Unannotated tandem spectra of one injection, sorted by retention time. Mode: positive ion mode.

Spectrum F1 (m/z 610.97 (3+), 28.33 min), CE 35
m/z,Intensity [%]
581.56,100
575.56,91
822.13,74
709.51,33
548.55,25
572.23,25
674.06,13
766.36,12
595.88,10
823.13,7
757.78,6
587.40,6
569.60,6
524.58,5
599.44,5
541.06,5
680.03,5
573.15,4
795.30,4
821.27,4
1081.59,4
813.88,4
537.95,4
573.80,3
813.17,3
226.08,3
592.11,3
485.25,3

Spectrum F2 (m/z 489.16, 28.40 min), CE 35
m/z,Intensity [%]
471.38,100
480.24,49
470.77,46
370.12,30
244.13,15
414.09,15
440.51,15
341.14,15
356.00,14
342.03,12
391.17,10
414.98,9
375.06,9
472.58,8
287.09,8
271.15,8
454.40,8
374.25,8
453.12,8
245.22,8
249.02,7
313.08,7
323.75,7
435.81,7
427.06,6
357.05,6
342.84,6
383.50,6

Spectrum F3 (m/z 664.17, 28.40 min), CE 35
m/z,Intensity [%]
535.09,100
437.14,56
566.23,49
646.13,18
589.19,9
325.14,5
548.21,5
454.05,3
419.33,2
502.01,1
494.20,1
620.87,1
512.60,1

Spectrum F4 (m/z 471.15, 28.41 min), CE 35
m/z,Intensity [%]
309.02,100
146.97,93
291.09,36
453.15,19
462.22,4
373.53,2
244.53,2
406.33,2
454.22,2
231.13,1
215.20,1
427.30,1
347.06,1
407.02,1
408.25,1

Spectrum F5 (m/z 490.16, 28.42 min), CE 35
m/z,Intensity [%]
472.23,100
357.14,93
480.67,30
343.21,24
428.19,23
473.13,23
374.90,22
481.41,22
432.37,21
244.16,18
471.36,18
385.34,17
415.28,14
457.73,14
437.10,13
247.15,12
361.11,12
289.72,11
329.20,11
454.23,10
475.49,10
245.20,10
409.68,10
479.04,10
229.17,10
152.12,9
328.27,8
375.57,8

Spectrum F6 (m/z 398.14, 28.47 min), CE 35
m/z,Intensity [%]
268.04,100
380.26,14
216.97,3
379.61,2
251.02,1
269.10,1
264.19,1

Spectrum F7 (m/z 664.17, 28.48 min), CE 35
m/z,Intensity [%]
535.10,100
437.20,44
566.19,41
646.31,11
589.17,10
325.12,5
548.23,5
502.06,4
645.60,3
454.14,3
491.24,2
307.98,1
419.28,1
655.29,1

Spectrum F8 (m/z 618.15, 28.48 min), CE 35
m/z,Intensity [%]
179.96,100
439.02,11
600.07,9
609.05,8
485.18,5
245.02,5
486.22,4
435.72,4
476.79,3
592.76,3
468.13,3
583.34,2
488.98,2
316.21,2
545.02,2
565.73,2
478.86,2
595.32,2
580.46,2
472.30,2
421.14,2
561.11,2
386.13,2
244.11,2
601.02,2
437.98,2
569.18,2
414.30,2

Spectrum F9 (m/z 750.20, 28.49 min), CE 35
m/z,Intensity [%]
740.76,100
731.28,72
701.01,67
732.35,58
478.41,48
735.01,44
647.28,43
450.57,42
720.74,42
547.49,39
529.49,38
513.26,37
678.18,34
617.49,33
526.95,31
696.51,29
469.25,26
588.35,25
491.49,25
364.07,25
613.43,24
358.16,24
651.46,23
505.34,22
603.40,22
713.92,21
670.40,21
685.49,20

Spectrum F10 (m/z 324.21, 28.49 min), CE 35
m/z,Intensity [%]
268.13,100
212.10,4
260.07,2
314.90,2
306.06,2

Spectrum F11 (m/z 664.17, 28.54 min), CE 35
m/z,Intensity [%]
535.09,100
437.21,49
566.24,46
646.34,10
589.23,9
548.23,6
501.99,4
325.12,4
645.61,4
491.24,2
454.19,2
419.19,2
308.11,2
517.24,2
339.14,1
654.72,1
651.62,1

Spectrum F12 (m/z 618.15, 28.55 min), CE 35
m/z,Intensity [%]
179.94,100
600.29,25
439.13,15
554.19,6
599.51,6
577.79,6
601.48,5
501.62,5
585.88,4
609.86,4
485.38,4
569.48,4
397.28,4
518.10,4
456.08,4
608.20,4
535.09,3
245.09,3
209.05,3
582.42,3
578.41,3
285.00,3
598.20,3
378.16,3
457.49,3
492.22,2
438.15,2
440.26,2

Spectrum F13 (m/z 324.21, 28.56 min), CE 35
m/z,Intensity [%]
268.13,100
212.04,4
306.06,3
260.07,2

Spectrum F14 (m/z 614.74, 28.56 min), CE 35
m/z,Intensity [%]
596.18,100
597.16,33
384.17,28
598.27,19
574.91,17
605.73,17
578.24,16
571.37,15
482.23,14
551.27,13
355.95,12
544.74,12
433.19,12
584.31,11
453.15,11
452.11,11
434.18,10
485.20,10
567.39,10
432.14,10
501.35,10
606.43,9
416.92,8
457.48,8
500.27,8
317.29,8
604.23,7
470.65,7

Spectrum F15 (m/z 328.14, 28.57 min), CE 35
m/z,Intensity [%]
310.10,100
292.20,5
318.51,2
319.17,1

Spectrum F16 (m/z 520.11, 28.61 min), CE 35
m/z,Intensity [%]
502.08,100
503.27,14
328.05,14
346.11,4
167.98,3
162.96,2
286.04,1
474.24,1

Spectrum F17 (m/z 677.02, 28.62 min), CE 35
m/z,Intensity [%]
658.28,100
432.22,70
414.09,53
659.33,50
530.17,40
570.17,33
548.15,28
588.27,27
505.78,26
512.03,26
613.09,25
285.20,24
650.45,23
559.54,22
386.18,22
622.89,21
612.15,21
627.73,21
641.25,21
344.04,20
313.76,18
532.76,17
584.61,16
415.06,14
325.00,13
560.26,13
444.06,12
526.06,11

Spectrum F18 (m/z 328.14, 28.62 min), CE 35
m/z,Intensity [%]
310.10,100
292.14,5
200.89,2
318.84,1
188.99,1

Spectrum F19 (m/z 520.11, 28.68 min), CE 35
m/z,Intensity [%]
502.10,100
328.07,11
503.21,5
346.06,4
163.00,3
167.96,2
286.01,2
474.03,2

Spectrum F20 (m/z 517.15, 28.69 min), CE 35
m/z,Intensity [%]
499.19,100
498.21,82
162.99,67
508.25,32
330.11,32
505.12,31
187.07,31
500.30,30
324.59,25
402.29,25
384.01,22
473.29,19
289.20,18
228.12,18
325.23,18
272.30,17
477.38,17
329.14,16
448.78,15
484.07,15
453.30,14
331.26,13
273.21,13
427.56,13
175.22,12
485.07,12
387.36,11
228.89,11

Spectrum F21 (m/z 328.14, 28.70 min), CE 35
m/z,Intensity [%]
310.11,100
292.13,2
318.89,1

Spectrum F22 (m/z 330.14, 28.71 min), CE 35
m/z,Intensity [%]
164.91,100
312.21,26
146.93,24
212.93,11
165.97,8
320.57,6
321.21,5
184.95,5
266.04,4
167.96,4
313.17,4
215.18,4
118.88,3
311.44,3
321.86,2
310.17,2
200.77,2
323.78,2
294.95,2
117.83,2
213.93,2
302.21,2
229.31,2
216.11,2
187.05,1
150.02,1
211.02,1
289.04,1

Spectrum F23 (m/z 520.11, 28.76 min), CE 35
m/z,Intensity [%]
502.10,100
328.10,9
167.86,3
346.14,3
162.95,2
503.27,2
286.02,1

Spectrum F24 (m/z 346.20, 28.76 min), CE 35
m/z,Intensity [%]
212.99,100
185.14,15
328.18,2
184.47,2
233.06,1
336.73,1
338.01,1

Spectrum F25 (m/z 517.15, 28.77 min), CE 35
m/z,Intensity [%]
499.24,100
162.89,48
498.22,43
325.05,40
353.09,39
355.18,24
467.21,24
473.81,22
328.24,21
505.44,20
437.10,18
508.63,17
262.11,17
349.56,16
395.75,14
346.20,13
187.06,13
500.24,13
385.13,13
478.42,12
414.49,12
288.13,11
343.07,11
314.05,11
460.18,10
239.29,9
421.78,9
367.34,9

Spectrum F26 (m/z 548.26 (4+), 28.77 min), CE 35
m/z,Intensity [%]
681.98,100
676.08,22
473.43,20
638.91,15
539.47,14
709.58,10
511.74,8
532.86,8
669.85,7
507.33,5
632.98,4
387.46,3
504.82,3
710.49,3
528.40,3
449.63,3
605.14,3
773.40,3
661.49,3
536.86,3
674.26,3
530.24,3
667.01,2
672.40,2
774.32,2
626.39,2
534.99,2
609.27,2

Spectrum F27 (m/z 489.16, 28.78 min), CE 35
m/z,Intensity [%]
471.24,100
470.53,56
375.22,36
244.24,26
211.18,23
325.03,20
343.24,19
342.29,19
425.14,19
472.41,17
422.29,17
480.02,15
376.33,14
358.20,13
422.99,13
272.30,13
427.06,12
231.08,12
369.44,12
409.32,12
370.31,12
357.36,11
382.26,11
305.13,11
453.26,11
368.52,11
462.48,10
207.99,9

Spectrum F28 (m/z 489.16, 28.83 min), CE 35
m/z,Intensity [%]
471.25,100
470.43,51
472.15,35
414.27,29
479.41,28
342.21,28
431.08,24
370.16,22
447.58,19
304.11,18
476.64,17
425.18,15
369.24,15
481.14,15
350.22,14
469.47,14
423.52,14
339.25,13
186.15,13
390.63,12
364.75,12
360.02,12
375.34,11
326.06,11
146.89,10
242.91,10
373.00,9
376.40,9

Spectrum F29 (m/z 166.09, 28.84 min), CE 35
m/z,Intensity [%]
119.86,100
148.89,4
147.82,2

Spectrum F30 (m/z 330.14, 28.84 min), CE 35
m/z,Intensity [%]
164.91,100
312.07,29
146.89,26
212.96,18
211.05,10
165.97,10
311.09,9
185.11,3
215.12,3
183.07,3
168.00,2
321.26,2
320.51,2
118.95,2
233.11,2
231.07,1
308.82,1

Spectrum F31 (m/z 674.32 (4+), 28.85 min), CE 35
m/z,Intensity [%]
840.29,100
655.70,82
665.53,30
661.03,19
834.23,13
816.64,12
810.69,10
625.98,10
782.87,9
648.82,8
630.50,6
659.22,6
651.35,6
709.68,6
644.39,6
605.18,6
658.34,5
638.78,5
821.92,5
769.32,4
656.74,4
776.92,4
799.11,3
575.81,3
753.90,3
804.68,3
609.45,3
595.84,3

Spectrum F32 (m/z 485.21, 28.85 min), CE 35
m/z,Intensity [%]
157.93,100
319.98,22
467.48,11
302.05,9
475.99,9
466.66,8
425.86,6
468.43,5
165.99,5
356.20,5
184.02,5
354.73,4
443.62,4
440.84,3
410.17,3
403.32,2
476.93,2
413.26,2
449.86,2
421.29,2
310.32,2
428.19,2
322.66,2
432.86,1
395.90,1
217.00,1
292.26,1
470.85,1

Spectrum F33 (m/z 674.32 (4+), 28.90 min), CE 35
m/z,Intensity [%]
655.64,100
840.24,99
665.56,30
660.96,15
816.51,15
625.95,10
834.22,10
810.61,10
605.13,9
651.19,8
656.49,8
644.25,7
804.53,7
799.10,7
648.72,7
822.14,7
659.13,5
840.97,5
642.05,4
630.27,4
753.99,4
650.07,4
783.06,4
776.83,4
769.24,4
632.79,3
724.87,3
693.00,3

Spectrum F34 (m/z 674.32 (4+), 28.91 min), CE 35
m/z,Intensity [%]
840.34,100
655.76,96
665.55,32
661.06,18
816.58,15
626.01,13
834.29,12
651.28,11
648.77,9
810.58,8
822.12,8
782.97,7
659.01,6
605.03,5
657.00,5
709.58,5
581.48,4
650.04,4
804.63,4
644.36,4
724.84,3
753.78,3
609.52,3
641.89,3
776.95,3
630.33,3
646.77,3
638.91,2

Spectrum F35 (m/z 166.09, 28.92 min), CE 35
m/z,Intensity [%]
119.89,100
148.88,4

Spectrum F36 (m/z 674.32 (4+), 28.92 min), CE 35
m/z,Intensity [%]
655.59,100
840.11,78
665.50,35
660.93,17
834.22,16
816.41,14
658.94,14
648.57,10
656.43,10
810.47,9
782.88,9
804.64,8
724.67,8
605.02,7
625.79,7
581.29,6
651.12,6
822.07,5
769.27,5
776.97,5
644.32,5
638.91,4
630.31,4
575.32,4
709.42,4
828.21,4
609.53,4
753.84,3

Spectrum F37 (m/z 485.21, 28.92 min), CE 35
m/z,Intensity [%]
157.93,100
320.03,23
302.08,7
166.03,6
467.40,2
139.98,2
322.91,2
318.52,1

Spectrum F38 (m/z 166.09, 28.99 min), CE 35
m/z,Intensity [%]
119.86,100
148.95,5
147.82,1

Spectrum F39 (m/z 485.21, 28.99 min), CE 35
m/z,Intensity [%]
157.95,100
319.96,18
302.09,7
166.01,5
139.92,2
322.89,1

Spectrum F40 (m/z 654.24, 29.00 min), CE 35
m/z,Intensity [%]
470.92,100
488.92,48
326.99,31
635.36,25
636.34,21
522.33,19
488.21,17
491.66,12
309.02,11
472.04,10
532.08,8
341.16,8
517.22,7
410.38,6
609.53,6
308.37,5
590.13,5
324.71,5
555.36,4
596.45,4
438.27,4
626.56,4
485.41,4
451.34,3
358.24,3
244.09,3
357.25,3
328.17,3

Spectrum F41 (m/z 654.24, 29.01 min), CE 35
m/z,Intensity [%]
522.44,100
645.73,96
636.93,85
471.91,79
590.36,66
490.09,64
540.07,60
637.71,55
638.37,45
518.17,45
309.18,40
523.25,36
454.63,33
409.41,33
517.27,33
643.84,30
442.14,29
342.21,29
514.01,28
572.47,25
537.30,24
352.06,24
524.35,23
508.09,23
310.24,23
328.40,22
646.87,22
580.24,21

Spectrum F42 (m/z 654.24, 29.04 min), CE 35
m/z,Intensity [%]
471.23,100
488.82,84
636.16,68
326.75,50
327.88,25
521.97,23
517.19,20
635.26,17
637.19,14
472.32,14
522.58,13
578.18,12
450.17,11
341.28,11
323.37,11
491.32,10
609.36,10
309.15,9
409.20,9
488.18,9
618.34,8
589.72,8
244.13,7
600.19,7
498.90,6
553.14,6
473.82,6
525.28,6

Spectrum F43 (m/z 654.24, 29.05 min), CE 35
m/z,Intensity [%]
637.27,100
472.28,74
522.20,74
540.21,72
643.83,43
490.31,41
636.24,39
236.69,32
518.18,31
517.28,31
525.94,30
488.72,29
611.69,27
580.20,27
433.37,26
493.25,26
437.23,25
327.95,23
506.35,22
475.76,21
644.57,20
324.80,19
460.97,19
327.07,18
557.19,18
622.48,18
442.34,17
441.41,17

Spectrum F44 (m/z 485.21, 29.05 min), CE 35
m/z,Intensity [%]
157.94,100
159.00,34
321.05,16
319.96,15
165.98,5
468.22,4
302.00,3
244.09,3
467.28,3
272.13,3
303.17,2
356.75,2
139.88,2
370.99,2
422.20,2
411.22,2
316.19,1
373.15,1
322.62,1
167.09,1
429.25,1
468.99,1
453.86,1
424.25,1

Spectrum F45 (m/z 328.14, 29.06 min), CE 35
m/z,Intensity [%]
310.14,100

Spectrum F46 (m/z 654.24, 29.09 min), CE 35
m/z,Intensity [%]
488.52,100
471.11,93
326.88,74
636.24,56
635.31,44
517.29,41
578.40,38
489.17,34
308.91,31
472.18,28
328.02,28
341.19,25
499.37,19
550.31,15
618.35,15
450.04,15
589.29,15
381.37,14
574.03,13
549.22,13
420.20,13
442.41,12
522.32,12
539.07,11
621.93,10
617.13,10
335.19,10
520.20,9

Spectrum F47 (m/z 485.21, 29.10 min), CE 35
m/z,Intensity [%]
157.95,100
159.01,38
319.91,18
321.03,14
165.98,6
166.94,4
468.45,3
467.54,3
139.94,3
272.07,2
421.97,2
302.08,2
303.15,2
323.92,2
229.12,2
476.94,1
140.80,1
356.76,1
450.44,1
354.20,1
442.46,1
285.15,1
316.24,1

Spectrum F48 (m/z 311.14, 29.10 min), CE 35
m/z,Intensity [%]
165.93,100
120.00,5
181.96,5
146.02,3
292.08,2
293.07,2
264.04,1
265.12,1

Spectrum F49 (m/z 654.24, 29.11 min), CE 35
m/z,Intensity [%]
526.11,100
637.30,99
328.42,76
540.20,74
645.85,66
636.44,64
472.01,51
442.35,45
450.39,41
490.06,41
352.01,32
493.42,32
356.21,30
354.10,30
562.03,28
522.69,28
620.41,28
327.71,27
582.89,27
611.17,26
580.29,25
392.82,24
284.15,24
341.94,24
500.25,23
474.25,22
344.22,21
409.60,21

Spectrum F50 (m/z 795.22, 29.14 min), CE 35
m/z,Intensity [%]
629.73,100
385.05,44
549.47,43
776.43,34
777.45,17
700.94,14
726.86,12
387.57,10
755.48,9
413.17,9
468.03,8
775.55,8
782.53,7
467.19,7
630.82,7
391.00,6
650.49,6
758.03,6
573.71,6
690.27,6
596.52,6
729.36,6
695.65,5
780.51,5
676.31,5
778.73,5
681.60,4
564.63,4

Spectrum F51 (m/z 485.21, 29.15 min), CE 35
m/z,Intensity [%]
157.94,100
159.05,45
319.96,14
320.96,13
166.00,5
468.26,4
167.01,3
303.06,2
139.94,2
477.27,2
244.12,1
357.16,1
272.07,1
370.34,1

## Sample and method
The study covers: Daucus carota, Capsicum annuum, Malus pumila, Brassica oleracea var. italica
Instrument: LTQ-FT (Thermo Fisher Scientific)
Run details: isolate: KDRI2022_SE62_KP002; organism: Brassica oleracea var. italica; tissue: stalk and floret
Data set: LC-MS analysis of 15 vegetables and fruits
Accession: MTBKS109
